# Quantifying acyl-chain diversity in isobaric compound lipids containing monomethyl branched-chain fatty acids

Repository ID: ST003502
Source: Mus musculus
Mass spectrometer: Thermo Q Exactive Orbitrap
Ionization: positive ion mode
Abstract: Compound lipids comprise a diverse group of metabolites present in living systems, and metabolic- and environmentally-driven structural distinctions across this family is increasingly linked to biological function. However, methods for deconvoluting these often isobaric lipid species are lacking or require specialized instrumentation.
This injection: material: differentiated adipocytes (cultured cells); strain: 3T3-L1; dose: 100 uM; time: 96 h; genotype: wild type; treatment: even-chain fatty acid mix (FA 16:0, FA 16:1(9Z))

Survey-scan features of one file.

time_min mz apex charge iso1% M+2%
2.70 670.469 4.5e6 3 109 -
2.72 704.494 6.1e6 3 77 -
2.72 660.467 5.8e6 3 84 -
2.72 777.543 5.6e6 - - -
2.72 694.487 4.6e6 3 114 -
2.72 626.442 4.5e6 3 94 -
2.73 645.789 4.9e6 3 97 -
2.73 806.563 4.7e6 2 66 -
2.73 611.766 4.5e6 3 86 -
2.73 679.811 4.4e6 3 110 -
2.74 733.517 7.4e6 - - -
2.74 835.585 4.8e6 2 76 -
2.76 762.536 5.0e6 2 61 -
2.76 616.440 4.6e6 3 78 -
2.77 359.203 1.1e7 1 15 -
2.77 689.490 6.4e6 1 27 -
2.77 791.559 4.4e6 2 87 -
2.77 740.525 4.4e6 2 73 -
2.79 718.510 4.9e6 2 62 -
2.82 442.337 7.5e6 1 23 -
2.82 283.151 4.9e6 1 12 -
2.84 500.379 1.2e7 1 28 5
2.87 279.093 5.0e7 1 19 2
2.87 380.213 6.6e6 - - -
2.87 366.197 4.8e6 1 26 -
2.92 558.421 5.9e6 - - -
2.92 477.379 5.5e6 1 32 -
3.34 332.331 4.4e6 - - -
4.47 494.324 8.1e6 - - -
7.73 682.362 4.4e6 1 40 9
8.75 358.367 9.6e6 1 24 3
8.77 315.252 3.5e7 1 21 -
8.78 360.310 2.0e7 1 23 3
8.79 337.234 7.6e6 1 19 2
8.79 259.190 7.0e6 - - -
13.79 820.736 6.8e6 1 54 -
13.79 822.751 6.3e6 1 52 -
13.79 848.767 5.2e6 1 58 -
13.79 850.782 4.8e6 1 54 25
14.55 803.542 5.0e6 1 55 17
